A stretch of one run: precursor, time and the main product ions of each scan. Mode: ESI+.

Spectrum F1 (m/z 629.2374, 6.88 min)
89.065 [4]  93.068 [2]  113.133 [4]  128.159 [2]  133.085 [9]  145.092 [2]  155.174 [2]  177.105 [2]  189.016 [3]  189.129 [2]  197.228 [3]  242.282 [3]  261.110 [12]  262.114 [5]  311.256 [2]  317.170 [2]  333.162 [3]  337.108 [7]  371.223 [3]  409.124 [13]  410.071 [3]  410.125 [3]  410.351 [4]  411.129 [3]  507.194 [10]  508.223 [2]  509.175 [2]  515.368 [3]  591.341 [2]  609.465 [2]  611.450 [5]  612.464 [8]  626.434 [2]  627.372 [6]  627.429 [7]  629.236 [100]

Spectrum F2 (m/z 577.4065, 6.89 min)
397.347 [37]  398.351 [10]  415.357 [3]  575.350 [6]  575.413 [100]

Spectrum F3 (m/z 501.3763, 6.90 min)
89.060 [1]  125.091 [1]  185.134 [1]  352.262 [1]  395.751 [1]  399.337 [1]  481.366 [1]  481.427 [1]  498.371 [3]  499.376 [34]  501.377 [100]

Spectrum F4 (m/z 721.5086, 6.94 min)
95.083 [1]  109.068 [1]  130.063 [1]  151.070 [1]  181.024 [1]  184.075 [2]  220.106 [1]  223.090 [1]  251.238 [1]  285.144 [1]  299.260 [1]  351.214 [2]  355.293 [1]  356.289 [1]  365.134 [1]  424.217 [1]  429.290 [1]  431.246 [1]  490.749 [1]  546.492 [1]  562.354 [1]  578.372 [2]  603.218 [1]  675.388 [1]  705.468 [1]  711.378 [1]  717.520 [1]  717.563 [1]  718.415 [1]  718.483 [2]  718.547 [2]  718.670 [1]  719.318 [1]  719.463 [3]  719.556 [1]  721.508 [100]

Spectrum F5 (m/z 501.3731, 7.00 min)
212.136 [1]  481.426 [1]  499.278 [1]  499.376 [23]  501.377 [100]

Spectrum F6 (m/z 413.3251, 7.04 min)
82.024 [1]  97.064 [1]  99.084 [1]  101.096 [1]  119.088 [1]  120.088 [1]  121.103 [2]  123.087 [1]  132.097 [1]  135.114 [2]  149.060 [1]  150.141 [1]  175.120 [1]  178.130 [1]  189.158 [1]  191.106 [1]  191.178 [1]  197.135 [1]  203.177 [1]  213.154 [1]  221.199 [1]  229.049 [1]  243.207 [1]  325.289 [1]  359.207 [1]  359.295 [1]  385.297 [1]  393.356 [1]  395.373 [2]  399.860 [1]  410.483 [1]  411.090 [1]  411.297 [3]  411.365 [12]  411.479 [1]  413.324 [100]

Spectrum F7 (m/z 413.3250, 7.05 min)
81.066 [1]  82.106 [1]  85.102 [1]  97.101 [1]  106.046 [1]  123.118 [1]  135.115 [2]  148.070 [1]  149.055 [1]  151.082 [1]  151.110 [1]  159.123 [1]  161.098 [3]  163.153 [1]  175.111 [2]  177.005 [1]  189.165 [1]  190.127 [1]  201.164 [1]  205.126 [1]  213.158 [1]  219.172 [1]  233.157 [1]  272.958 [1]  275.272 [2]  277.141 [1]  280.244 [1]  284.301 [1]  358.287 [1]  395.317 [1]  395.377 [1]  397.299 [1]  411.304 [2]  411.365 [17]  411.481 [1]  413.325 [100]

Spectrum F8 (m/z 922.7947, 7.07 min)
147.118 [30]  149.130 [16]  161.130 [8]  203.177 [12]  207.173 [16]  208.178 [11]  217.196 [10]  218.205 [8]  245.932 [9]  247.931 [17]  250.911 [10]  256.968 [8]  297.256 [8]  321.928 [17]  369.314 [8]  370.310 [8]  407.363 [26]  408.379 [10]  425.379 [100]  426.384 [28]  427.392 [8]  443.387 [73]  444.391 [26]  445.382 [8]  453.939 [14]  461.362 [8]  543.961 [9]  565.962 [17]  657.980 [8]  677.974 [42]  678.988 [8]  789.990 [39]  791.004 [11]  808.004 [10]  907.550 [7]  919.479 [8]

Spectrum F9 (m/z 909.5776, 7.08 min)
123.048 [6]  169.085 [7]  177.092 [5]  185.096 [5]  236.083 [5]  297.242 [5]  314.867 [5]  333.188 [6]  334.966 [7]  335.180 [5]  337.108 [5]  395.187 [5]  403.218 [5]  429.378 [5]  451.159 [8]  480.328 [6]  566.398 [5]  580.348 [5]  598.472 [6]  636.346 [5]  666.455 [5]  781.428 [7]  782.801 [5]  785.473 [5]  825.713 [6]  863.517 [11]  863.566 [9]  864.560 [16]  889.435 [6]  894.467 [5]  905.568 [18]  905.633 [9]  906.578 [7]  907.556 [18]  907.643 [8]  909.584 [100]

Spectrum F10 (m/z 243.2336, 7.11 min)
83.084 [88]  89.060 [94]  100.084 [68]  101.060 [88]  121.104 [88]  123.119 [62]  171.012 [88]  190.995 [76]  205.187 [100]

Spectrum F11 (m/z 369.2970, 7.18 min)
100.077 [2]  107.094 [1]  121.097 [2]  133.105 [2]  175.067 [1]  187.117 [1]  190.961 [1]  214.150 [1]  228.885 [3]  261.052 [2]  316.272 [2]  326.305 [1]  331.193 [1]  336.292 [1]  338.260 [2]  345.084 [1]  364.877 [2]  367.139 [3]  367.273 [1]  367.341 [1]  369.299 [100]

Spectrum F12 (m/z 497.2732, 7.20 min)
90.063 [3]  127.113 [3]  154.982 [3]  163.151 [3]  189.131 [3]  245.190 [4]  257.913 [3]  269.135 [3]  279.215 [4]  283.181 [4]  285.186 [3]  298.182 [3]  315.183 [7]  321.185 [3]  329.090 [4]  352.303 [3]  355.289 [3]  385.151 [8]  393.198 [3]  397.264 [4]  434.308 [3]  436.238 [3]  441.211 [8]  441.372 [4]  442.224 [4]  473.189 [3]  476.360 [4]  479.392 [5]  483.345 [4]  494.349 [5]  494.570 [20]  495.260 [11]  495.343 [24]  495.418 [7]  495.584 [10]  497.275 [100]

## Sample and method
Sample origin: Homo sapiens
Mass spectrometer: maXis
Preparation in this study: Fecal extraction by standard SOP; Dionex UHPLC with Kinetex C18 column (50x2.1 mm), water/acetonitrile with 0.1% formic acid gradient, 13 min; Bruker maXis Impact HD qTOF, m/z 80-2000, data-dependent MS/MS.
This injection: material: feces
Dataset: Danone fermentation study
